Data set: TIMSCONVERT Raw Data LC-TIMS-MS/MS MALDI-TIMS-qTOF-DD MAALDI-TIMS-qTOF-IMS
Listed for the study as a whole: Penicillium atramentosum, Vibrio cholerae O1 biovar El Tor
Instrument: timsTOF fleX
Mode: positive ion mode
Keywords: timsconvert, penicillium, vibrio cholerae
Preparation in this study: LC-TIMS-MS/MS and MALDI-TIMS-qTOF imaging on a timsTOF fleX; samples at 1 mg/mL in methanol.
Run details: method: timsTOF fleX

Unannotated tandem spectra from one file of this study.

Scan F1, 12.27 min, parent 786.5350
[121.068,6]
[175.076,7]
[177.098,5]
[219.140,6]
[407.176,6]
[519.297,14]
[565.297,10]
[565.305,12]
[593.373,16]
[594.367,7]
[667.442,30]
[695.438,100]
[696.434,23]
[696.447,35]
[697.444,6]
[737.487,10]
[739.466,6]
[769.511,17]
[770.524,6]
[771.520,9]
[786.534,37]
[786.543,26]

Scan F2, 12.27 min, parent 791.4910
[95.051,3]
[138.066,1]
[151.076,2]
[161.060,2]
[288.192,1]
[365.173,1]
[455.251,1]
[681.531,1]
[698.450,1]
[698.463,1]
[773.554,1]
[789.573,1]
[789.577,3]
[789.621,1]
[791.488,20]
[791.492,30]
[791.496,100]
[791.501,44]

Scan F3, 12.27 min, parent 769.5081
[133.087,20]
[519.297,44]
[519.300,16]
[519.308,22]
[520.309,19]
[561.348,22]
[565.301,57]
[565.305,36]
[593.369,25]
[593.373,39]
[639.374,21]
[640.373,18]
[695.426,21]
[695.430,60]
[695.434,36]
[695.438,100]
[695.442,93]
[696.443,26]
[696.447,25]
[696.451,22]
[696.455,16]
[737.482,20]

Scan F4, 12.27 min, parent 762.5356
[197.120,84]
[213.162,66]
[404.273,61]
[413.261,89]
[435.279,73]
[588.410,63]
[730.568,97]
[745.555,41]
[748.510,61]
[748.514,72]
[760.564,100]

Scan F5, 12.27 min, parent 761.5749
[101.025,8]
[308.206,3]
[592.331,21]
[615.412,7]
[660.447,16]
[689.396,10]
[690.450,17]
[759.553,10]
[759.636,18]
[761.575,100]

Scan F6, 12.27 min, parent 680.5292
[115.080,6]
[127.150,7]
[128.119,5]
[133.087,6]
[161.097,4]
[171.139,64]
[171.141,87]
[171.143,14]
[172.143,6]
[172.145,5]
[199.176,11]
[227.201,10]
[227.204,8]
[228.205,5]
[255.230,5]
[255.233,7]
[255.235,11]
[307.219,4]
[680.525,16]
[680.529,30]
[680.533,100]
[680.537,52]

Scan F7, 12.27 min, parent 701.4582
[97.102,18]
[101.023,18]
[113.136,13]
[125.098,21]
[149.059,9]
[401.216,11]
[483.368,3]
[507.332,19]
[509.391,16]
[551.399,12]
[581.359,18]
[581.454,3]
[582.381,11]
[582.415,7]
[609.389,11]
[631.463,17]
[683.467,3]
[684.488,12]
[701.452,21]
[701.456,100]
[701.460,43]
[701.465,31]

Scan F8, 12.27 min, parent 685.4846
[97.104,1]
[99.117,1]
[101.090,1]
[133.085,1]
[195.128,1]
[259.153,1]
[289.183,1]
[420.248,1]
[473.348,1]
[473.352,3]
[493.320,2]
[567.392,1]
[567.396,1]
[595.384,1]
[595.388,5]
[595.392,4]
[596.391,1]
[597.395,1]
[667.540,1]
[685.485,78]
[685.489,100]
[685.493,50]

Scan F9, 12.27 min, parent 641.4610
[134.092,1]
[135.116,1]
[537.462,1]
[641.461,100]
[641.465,55]

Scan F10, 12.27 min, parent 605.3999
[120.098,9]
[147.123,12]
[200.239,7]
[227.128,3]
[291.237,5]
[371.164,6]
[472.084,3]
[549.409,5]
[559.418,3]
[605.397,13]
[605.401,57]
[605.405,100]

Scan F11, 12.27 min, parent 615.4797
[130.159,23]
[134.070,21]
[135.085,19]
[178.138,8]
[207.103,9]
[240.158,12]
[397.339,11]
[410.230,3]
[451.268,17]
[455.336,3]
[497.354,9]
[580.380,3]
[596.522,13]
[613.434,12]
[613.445,9]
[613.453,15]
[613.469,14]
[615.474,70]
[615.478,100]
[615.482,36]
[615.486,63]

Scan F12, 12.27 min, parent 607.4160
[97.102,9]
[123.121,11]
[155.112,12]
[211.902,8]
[227.235,12]
[268.120,15]
[285.276,6]
[395.256,12]
[433.263,11]
[593.369,12]
[605.409,20]
[607.409,37]
[607.425,100]

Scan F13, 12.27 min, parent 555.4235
[102.097,10]
[205.125,1]
[284.182,5]
[314.314,3]
[340.334,9]
[441.300,6]
[441.303,8]
[441.306,6]
[456.240,9]
[469.358,7]
[497.400,10]
[521.424,3]
[536.459,7]
[555.418,38]
[555.422,43]
[555.425,100]
[555.429,87]

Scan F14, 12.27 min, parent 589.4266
[134.064,24]
[305.230,24]
[573.359,25]
[573.416,20]
[587.100,8]
[587.422,19]
[589.419,26]
[589.427,100]

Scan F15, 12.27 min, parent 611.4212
[111.059,39]
[115.114,91]
[159.139,40]
[173.156,38]
[173.158,66]
[187.135,45]
[244.816,45]
[270.226,48]
[272.193,43]
[272.198,42]
[315.868,44]
[350.209,52]
[356.787,42]
[386.281,39]
[461.324,50]
[527.997,37]
[576.048,37]
[601.438,38]
[608.419,38]
[609.448,39]
[611.424,64]
[611.427,100]

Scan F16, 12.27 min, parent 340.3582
[116.110,13]
[130.128,9]
[284.291,13]
[340.355,43]
[340.358,100]
[340.361,67]

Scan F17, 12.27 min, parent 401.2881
[98.988,11]
[125.001,8]
[198.153,11]
[199.077,22]
[199.901,2]
[299.162,39]
[300.163,23]
[300.172,21]
[399.253,5]
[399.275,15]
[401.289,100]

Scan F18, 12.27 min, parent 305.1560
[304.113,11]
[305.159,50]
[305.161,100]
[305.175,18]

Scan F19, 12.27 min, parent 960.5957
[97.104,41]
[102.093,100]
[102.129,19]
[102.137,35]
[104.109,30]
[117.093,26]
[138.064,19]
[146.122,29]
[147.105,38]
[163.153,24]
[175.099,32]
[199.062,31]
[199.133,25]
[199.135,33]
[200.239,33]
[564.310,17]
[791.488,20]
[792.493,20]
[792.502,9]
[860.061,23]
[958.532,14]
[958.556,10]

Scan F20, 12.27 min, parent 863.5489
[151.076,73]
[307.277,100]
[532.229,49]
[588.410,86]
[593.366,58]
[613.332,28]
[653.399,64]
[696.464,52]
[727.462,51]
[739.466,58]
[748.544,27]
[749.539,69]
[861.554,97]

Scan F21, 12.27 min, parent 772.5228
[102.071,91]
[109.076,59]
[117.091,59]
[131.082,61]
[174.158,69]
[177.115,60]
[191.134,80]
[197.111,70]
[199.138,68]
[231.197,63]
[255.162,58]
[357.788,63]
[392.941,66]
[534.378,59]
[544.880,59]
[546.350,67]
[769.998,66]
[770.177,87]
[770.520,62]
[770.550,86]
[772.512,100]
[772.521,87]

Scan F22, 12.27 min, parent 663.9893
[115.113,15]
[115.114,20]
[133.089,27]
[173.100,14]
[173.156,17]
[214.155,12]
[239.133,13]
[271.266,14]
[273.190,18]
[306.203,11]
[353.187,12]
[383.925,13]
[388.269,12]
[429.836,12]
[661.950,58]
[661.954,100]
[661.958,22]
[662.438,18]
[662.446,14]
[662.454,50]
[662.458,17]
[662.466,18]

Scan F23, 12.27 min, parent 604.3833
[103.076,24]
[111.081,24]
[133.089,23]
[163.074,33]
[163.080,43]
[164.081,30]
[177.129,94]
[178.145,23]
[207.103,41]
[227.130,27]
[263.168,82]
[264.171,63]
[413.280,30]
[425.265,24]
[475.248,43]
[476.234,33]
[531.285,40]
[552.287,27]
[573.885,27]
[604.375,77]
[604.383,39]
[604.391,100]

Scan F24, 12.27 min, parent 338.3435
[95.093,18]
[102.130,26]
[139.078,36]
[148.158,5]
[200.241,65]
[224.238,22]
[321.323,29]
[323.357,12]
[338.340,100]
[338.343,46]
[338.346,32]

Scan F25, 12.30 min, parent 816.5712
[100.112,87]
[102.129,65]
[113.137,60]
[129.103,75]
[130.159,62]
[133.087,66]
[141.165,74]
[357.145,60]
[357.226,59]
[358.209,63]
[383.222,56]
[411.204,60]
[464.240,72]
[495.260,63]
[495.263,58]
[510.351,65]
[521.240,57]
[667.442,77]
[814.567,60]
[814.585,57]
[816.566,78]
[816.575,100]

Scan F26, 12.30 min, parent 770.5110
[99.118,21]
[99.120,20]
[112.121,22]
[125.135,21]
[463.240,26]
[519.297,25]
[559.365,25]
[559.384,22]
[559.391,26]
[561.344,29]
[565.309,28]
[566.301,27]
[593.369,40]
[593.381,35]
[594.371,20]
[695.438,69]
[695.442,100]
[695.451,27]
[696.430,22]
[696.434,22]
[696.439,27]
[770.511,42]

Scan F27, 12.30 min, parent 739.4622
[151.074,42]
[151.076,36]
[152.080,30]
[333.105,32]
[380.212,31]
[381.223,28]
[408.248,56]
[410.227,31]
[438.261,41]
[537.305,57]
[565.335,100]
[565.339,99]
[565.342,35]
[565.346,54]
[566.346,26]
[637.365,44]
[637.381,31]
[737.500,33]
[737.521,36]
[739.458,44]
[739.462,33]
[739.471,43]

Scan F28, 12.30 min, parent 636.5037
[99.118,13]
[119.085,14]
[127.150,10]
[129.058,11]
[171.137,10]
[171.139,51]
[171.143,33]
[199.169,9]
[199.171,30]
[199.173,14]
[199.178,8]
[227.201,23]
[227.204,19]
[227.209,8]
[255.230,9]
[255.233,30]
[350.245,9]
[507.289,10]
[636.500,24]
[636.504,89]
[636.508,100]
[636.512,38]

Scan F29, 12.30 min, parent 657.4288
[97.104,21]
[103.134,24]
[109.103,22]
[115.077,13]
[129.105,31]
[139.076,28]
[177.087,32]
[183.033,16]
[185.121,22]
[295.237,19]
[383.241,21]
[399.250,16]
[403.235,17]
[440.348,21]
[459.286,14]
[470.348,23]
[567.411,13]
[654.518,18]
[655.457,17]
[657.420,35]
[657.433,43]
[657.437,100]

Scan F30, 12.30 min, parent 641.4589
[113.137,1]
[175.154,1]
[199.169,1]
[255.233,1]
[429.322,1]
[521.406,1]
[639.521,1]
[639.526,1]
[641.457,27]
[641.461,100]
[641.465,31]

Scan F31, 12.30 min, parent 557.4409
[95.087,24]
[102.129,12]
[102.132,13]
[111.044,11]
[129.020,13]
[135.082,11]
[299.190,5]
[301.166,8]
[329.197,7]
[397.329,10]
[415.339,15]
[441.296,18]
[441.306,17]
[442.296,11]
[442.300,6]
[469.352,12]
[469.355,10]
[555.433,11]
[555.437,4]
[557.435,39]
[557.438,100]
[557.446,47]

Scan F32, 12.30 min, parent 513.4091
[99.081,26]
[109.067,15]
[121.066,18]
[130.163,21]
[183.144,12]
[329.292,10]
[380.363,17]
[457.327,7]
[458.450,13]
[477.386,13]
[479.415,17]
[511.397,30]
[511.405,58]
[513.415,100]

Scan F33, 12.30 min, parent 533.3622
[116.054,100]
[264.176,59]
[309.280,68]
[339.163,95]

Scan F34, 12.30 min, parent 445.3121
[98.034,13]
[445.309,17]
[445.312,23]
[445.316,100]

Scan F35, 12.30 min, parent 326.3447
[109.103,7]
[311.295,4]
[326.345,100]

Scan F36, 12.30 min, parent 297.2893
[97.099,47]
[97.102,51]
[100.042,58]
[184.172,36]
[186.222,100]
[187.226,45]
[200.239,70]
[281.098,8]
[297.290,27]
[297.293,82]

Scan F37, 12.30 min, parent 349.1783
[349.187,100]
[349.192,82]

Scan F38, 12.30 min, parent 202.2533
[116.146,100]
[117.148,88]
[117.153,61]

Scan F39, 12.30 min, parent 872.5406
[101.074,36]
[102.092,28]
[102.093,40]
[102.095,41]
[102.127,40]
[102.129,99]
[102.130,30]
[102.132,100]
[113.026,30]
[113.031,42]
[114.065,48]
[130.161,53]
[133.058,42]
[138.070,35]
[177.165,28]
[196.110,38]
[200.239,32]
[379.879,41]
[663.402,29]
[781.472,28]
[870.628,45]
[872.536,51]

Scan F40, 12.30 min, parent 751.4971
[99.082,28]
[101.098,58]
[115.077,25]
[115.116,30]
[117.095,30]
[157.104,27]
[158.126,25]
[175.131,37]
[206.142,26]
[214.155,32]
[330.242,44]
[331.230,37]
[359.269,25]
[359.766,30]
[360.255,30]
[418.989,31]
[593.681,28]
[743.843,32]
[747.840,30]
[751.491,28]
[751.496,100]
[751.504,28]

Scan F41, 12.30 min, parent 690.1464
[101.061,65]
[101.096,80]
[115.109,66]
[115.113,91]
[115.116,100]
[173.152,65]
[173.158,81]
[185.136,63]
[201.134,70]
[209.121,61]
[222.154,66]
[224.134,68]
[235.159,63]
[272.198,59]
[301.720,77]
[354.228,63]
[480.298,63]
[687.410,65]
[687.974,61]
[688.455,63]
[688.509,100]
[690.147,89]

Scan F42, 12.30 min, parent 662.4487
[101.064,8]
[115.113,9]
[133.089,7]
[173.152,8]
[191.132,6]
[297.192,6]
[301.218,7]
[306.742,6]
[364.252,7]
[374.258,7]
[389.225,8]
[429.292,7]
[465.310,6]
[539.853,7]
[546.383,6]
[656.902,8]
[660.170,8]
[660.483,12]
[660.910,6]
[662.450,15]
[662.454,100]
[662.458,33]

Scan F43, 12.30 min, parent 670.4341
[131.071,38]
[273.206,38]
[374.989,34]
[592.723,44]
[652.676,56]
[659.472,35]
[661.438,53]
[661.450,88]
[661.458,70]
[661.946,44]
[661.954,56]
[661.958,100]
[661.962,50]
[662.454,41]
[662.792,37]
[662.951,56]
[663.113,34]
[664.775,35]
[667.752,34]
[668.921,43]
[670.434,88]
[670.438,70]

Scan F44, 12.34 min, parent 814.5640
[101.025,13]
[118.126,33]
[125.064,14]
[131.163,17]
[133.089,21]
[181.086,13]
[483.191,12]
[519.300,18]
[575.377,11]
[637.401,13]
[683.430,12]
[695.446,16]
[696.447,17]
[698.450,16]
[725.435,15]
[812.642,15]
[812.651,12]
[814.558,39]
[814.563,52]
[814.567,100]
[814.572,30]
[814.576,74]

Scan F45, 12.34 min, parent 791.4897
[95.047,3]
[138.057,2]
[138.068,2]
[169.086,2]
[210.189,1]
[495.414,1]
[637.421,1]
[667.442,1]
[695.446,1]
[696.443,1]
[696.447,5]
[698.454,3]
[707.500,1]
[712.515,2]
[735.433,1]
[770.524,1]
[789.506,1]
[789.550,1]
[791.488,20]
[791.492,62]
[791.496,100]
[791.501,35]

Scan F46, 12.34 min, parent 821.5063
[130.159,21]
[152.084,21]
[268.131,20]
[641.421,11]
[649.394,10]
[655.461,8]
[665.390,18]
[687.398,16]
[695.396,22]
[698.479,27]
[711.478,12]
[719.429,23]
[762.474,21]
[791.488,14]
[814.567,8]
[816.016,8]
[819.518,47]
[819.536,40]
[819.568,18]
[819.622,47]
[821.496,44]
[821.509,100]

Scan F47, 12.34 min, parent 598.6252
[296.332,2]
[598.620,36]
[598.624,24]
[598.628,50]
[598.632,100]

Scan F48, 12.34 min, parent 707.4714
[199.171,6]
[366.191,14]
[395.287,7]
[705.413,13]
[705.451,24]
[705.463,58]
[707.471,100]

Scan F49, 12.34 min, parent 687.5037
[109.103,33]
[111.044,26]
[143.106,74]
[187.113,26]
[351.144,27]
[537.326,25]
[541.411,34]
[584.427,24]
[612.428,26]
[652.523,27]
[685.468,30]
[685.485,37]
[685.493,41]
[685.497,26]
[685.514,25]
[685.522,100]
[685.526,48]
[685.539,35]
[687.497,91]
[687.501,80]
[687.505,55]
[687.510,43]

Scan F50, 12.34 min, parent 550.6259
[550.313,5]
[550.583,4]
[550.628,66]
[550.632,100]
[550.635,89]
[550.639,38]

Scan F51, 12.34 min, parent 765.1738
[102.069,47]
[103.076,80]
[115.111,42]
[115.114,100]
[116.117,60]
[133.087,41]
[133.089,59]
[158.128,48]
[173.177,42]
[177.113,43]
[178.119,47]
[195.098,38]
[215.146,45]
[237.162,40]
[279.188,48]
[415.332,38]
[437.993,50]
[441.306,41]
[474.949,41]
[569.404,39]
[763.526,44]
[765.182,48]

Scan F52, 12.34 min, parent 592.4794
[109.103,25]
[118.094,17]
[151.150,16]
[171.139,60]
[171.141,49]
[172.141,15]
[199.169,23]
[199.173,20]
[227.201,18]
[228.210,25]
[255.230,14]
[255.233,59]
[255.235,53]
[256.236,26]
[339.332,9]
[590.405,10]
[592.473,36]
[592.481,100]

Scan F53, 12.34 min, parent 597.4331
[200.239,1]
[200.241,3]
[201.242,2]
[201.246,1]
[253.290,1]
[297.140,2]
[327.208,1]
[383.318,1]
[407.278,1]
[421.295,1]
[510.490,1]
[523.374,1]
[553.978,2]
[579.486,1]
[579.490,1]
[595.465,1]
[597.434,79]
[597.438,100]
[597.441,15]

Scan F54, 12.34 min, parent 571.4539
[102.132,21]
[146.124,24]
[267.272,33]
[269.216,20]
[299.225,5]
[327.253,24]
[455.302,23]
[455.309,27]
[455.315,21]
[455.322,10]
[465.361,16]
[510.387,4]
[535.434,20]
[569.445,18]
[569.479,16]
[571.453,98]
[571.457,100]
[571.461,23]

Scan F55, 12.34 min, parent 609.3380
[127.037,10]
[204.881,7]
[345.173,7]
[419.248,2]
[436.324,1]
[506.115,6]
[603.311,7]
[607.405,5]
[609.331,28]
[609.335,40]
[609.339,49]
[609.343,100]
[609.347,62]

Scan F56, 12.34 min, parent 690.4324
[173.156,20]
[289.688,46]
[326.222,21]
[467.368,23]
[635.747,5]
[655.445,25]
[661.458,68]
[661.946,69]
[662.450,56]
[662.458,31]
[662.975,28]
[663.427,12]
[682.951,30]
[683.001,18]
[690.430,92]
[690.438,100]

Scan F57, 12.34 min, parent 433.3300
[99.118,11]
[127.142,12]
[127.151,7]
[128.158,8]
[149.021,16]
[149.022,17]
[149.024,23]
[149.026,100]
[149.030,27]
[150.029,9]
[167.037,11]
[167.045,16]
[293.177,6]
[293.182,9]
[307.199,9]

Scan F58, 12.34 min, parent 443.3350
[199.073,18]
[315.189,19]
[384.163,9]
[399.256,11]
[399.262,20]
[406.344,11]
[425.340,19]
[443.337,100]

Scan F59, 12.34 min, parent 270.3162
[102.130,1]
[186.222,1]
[186.224,1]
[186.226,1]
[187.224,1]
[270.317,37]
[270.319,100]

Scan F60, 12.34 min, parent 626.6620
[534.605,27]
[624.655,24]
[626.659,100]
[626.663,34]
[626.667,73]
[626.671,37]

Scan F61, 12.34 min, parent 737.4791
[97.104,45]
[101.061,60]
[101.096,74]
[103.076,54]
[115.113,58]
[115.114,72]
[117.093,46]
[117.095,47]
[173.156,72]
[173.158,46]
[256.201,47]
[272.198,100]
[272.201,45]
[301.726,57]
[312.755,61]
[370.790,64]
[398.265,47]
[474.997,56]
[497.319,66]
[735.266,46]
[735.475,68]
[735.818,49]

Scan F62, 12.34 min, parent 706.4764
[115.116,40]
[117.091,34]
[129.053,26]
[142.083,30]
[145.123,27]
[177.119,27]
[243.177,32]
[282.228,32]
[305.214,28]
[324.942,38]
[347.211,29]
[350.756,42]
[393.286,36]
[428.294,27]
[451.973,27]
[471.315,42]
[695.784,32]
[704.163,26]
[704.456,41]
[706.475,47]
[706.479,52]
[706.483,100]

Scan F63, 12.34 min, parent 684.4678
[115.114,60]
[131.082,79]
[133.087,54]
[173.154,60]
[189.146,52]
[200.120,49]
[243.177,54]
[293.723,54]
[345.200,52]
[355.234,49]
[434.277,57]
[483.017,61]
[557.864,49]
[681.989,56]
[682.101,69]
[682.501,88]
[682.505,73]
[682.935,62]
[684.463,96]
[684.467,70]
[684.472,64]
[684.476,100]
